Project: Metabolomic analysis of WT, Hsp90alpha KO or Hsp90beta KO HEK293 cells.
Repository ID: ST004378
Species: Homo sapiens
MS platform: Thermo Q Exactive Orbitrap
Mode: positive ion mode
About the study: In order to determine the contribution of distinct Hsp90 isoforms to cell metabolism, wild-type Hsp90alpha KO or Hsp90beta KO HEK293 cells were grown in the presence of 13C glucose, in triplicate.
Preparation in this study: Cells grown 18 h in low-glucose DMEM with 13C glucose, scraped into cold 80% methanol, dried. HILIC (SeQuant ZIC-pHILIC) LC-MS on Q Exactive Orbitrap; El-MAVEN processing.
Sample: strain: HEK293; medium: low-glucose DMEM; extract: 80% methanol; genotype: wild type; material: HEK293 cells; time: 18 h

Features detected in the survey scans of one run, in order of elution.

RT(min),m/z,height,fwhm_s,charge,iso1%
7.37,262.981,3.8e4,12,-,-
7.37,227.029,3.7e4,9,-,-
7.39,170.117,1.7e5,15,-,-
7.39,196.058,1.1e5,11,-,-
7.39,378.122,3.5e4,11,-,-
7.39,325.046,3.4e4,10,-,-
7.41,303.065,1.2e5,22,-,-
7.41,150.049,1.2e5,15,-,-
7.41,360.126,7.4e4,14,-,-
7.41,214.064,6.9e4,15,-,-
7.41,250.099,5.5e4,19,-,-
7.41,146.019,5.2e4,36,-,-
7.41,287.087,5.0e4,19,-,-
7.41,284.070,4.1e4,11,-,-
7.41,222.097,4.0e4,25,-,-
7.41,469.115,4.0e4,12,-,-
7.41,523.189,3.7e4,9,-,-
7.41,382.108,3.6e4,6,-,-
7.41,294.206,3.3e4,22,-,-
7.41,199.169,3.0e4,50,-,-
7.43,244.079,3.2e5,22,1,10
7.43,350.120,1.3e5,12,-,-
7.43,194.084,1.0e5,42,-,-
7.43,244.092,6.9e4,14,-,-
7.43,199.039,6.5e4,51,-,-
7.43,409.186,6.3e4,9,-,-
7.43,140.968,4.7e4,12,-,-
7.43,334.038,4.6e4,19,-,-
7.43,260.053,4.3e4,19,-,-
7.43,276.144,4.1e4,19,-,-
7.43,151.086,4.1e4,56,-,-
7.43,154.086,3.3e4,41,-,-
7.45,334.159,3.3e5,14,1,10
7.45,356.140,2.7e5,12,1,10
7.45,328.138,1.4e5,14,-,-
7.45,447.133,7.3e4,11,-,-
7.45,282.164,6.6e4,22,-,-
7.45,207.078,5.3e4,46,-,-
7.45,290.134,4.5e4,9,-,-
7.45,245.017,3.8e4,10,-,-
7.45,344.091,3.6e4,17,-,-
7.45,226.048,3.5e4,36,-,-
7.45,155.118,3.3e4,24,-,-
7.45,218.092,3.3e4,11,-,-
7.47,146.060,3.6e5,15,1,13
7.47,392.094,3.2e5,14,1,17
7.47,144.081,2.1e5,16,-,-
7.47,132.081,1.6e5,12,-,-
7.47,170.060,1.6e5,14,-,-
7.47,243.053,1.1e5,12,-,-
7.47,266.074,1.1e5,12,-,-
7.47,206.094,7.6e4,14,-,-
7.47,420.093,6.9e4,15,-,-
7.47,596.184,6.7e4,11,1,40
7.47,371.192,5.9e4,12,-,-
7.47,118.065,5.5e4,12,-,-
7.47,160.076,5.3e4,14,-,-
7.47,201.123,4.9e4,42,-,-
7.47,444.194,4.9e4,11,-,-
7.47,547.150,4.8e4,11,-,-
7.47,208.064,4.7e4,10,-,-
7.47,133.026,4.5e4,12,-,-
7.47,230.045,3.8e4,9,-,-
7.47,191.127,3.7e4,51,-,-
7.47,239.100,3.7e4,19,-,-
7.47,397.077,3.7e4,10,-,-
7.47,234.046,3.6e4,19,-,-
7.47,142.065,3.4e4,10,-,-
7.47,303.156,3.1e4,25,-,-
7.47,640.148,3.1e4,11,-,-
7.49,227.079,3.7e5,11,1,14
7.49,378.082,1.5e5,14,-,-
7.49,321.078,1.4e5,12,-,-
7.49,175.119,1.4e5,42,-,-
7.49,250.051,8.5e4,17,-,-
7.49,130.065,7.4e4,17,-,-
7.49,148.043,7.0e4,16,-,-
7.49,563.128,6.7e4,12,-,-
7.49,585.109,6.6e4,14,-,-
7.49,530.071,4.7e4,14,-,-
7.49,422.213,4.7e4,15,-,-
7.49,74.023,4.3e4,17,-,-
7.49,229.031,4.2e4,21,-,-
7.49,143.073,4.1e4,15,-,-
7.49,172.116,3.7e4,44,-,-
7.49,189.067,3.3e4,10,-,-
7.49,312.116,3.2e4,6,-,-
7.49,171.941,3.1e4,12,-,-
7.51,486.107,1.5e5,10,1,34
7.51,541.145,1.5e5,10,1,23
7.51,213.123,1.5e5,87,-,-
7.51,414.076,1.4e5,15,1,21
7.51,525.168,1.0e5,10,1,31
7.51,154.071,9.6e4,14,-,-
7.51,205.107,7.1e4,7,-,-
7.51,134.031,5.8e4,14,-,-
7.51,398.099,5.4e4,16,-,-
7.51,376.117,5.4e4,15,-,-
7.51,492.111,4.8e4,10,-,-
7.51,269.124,4.7e4,11,-,-
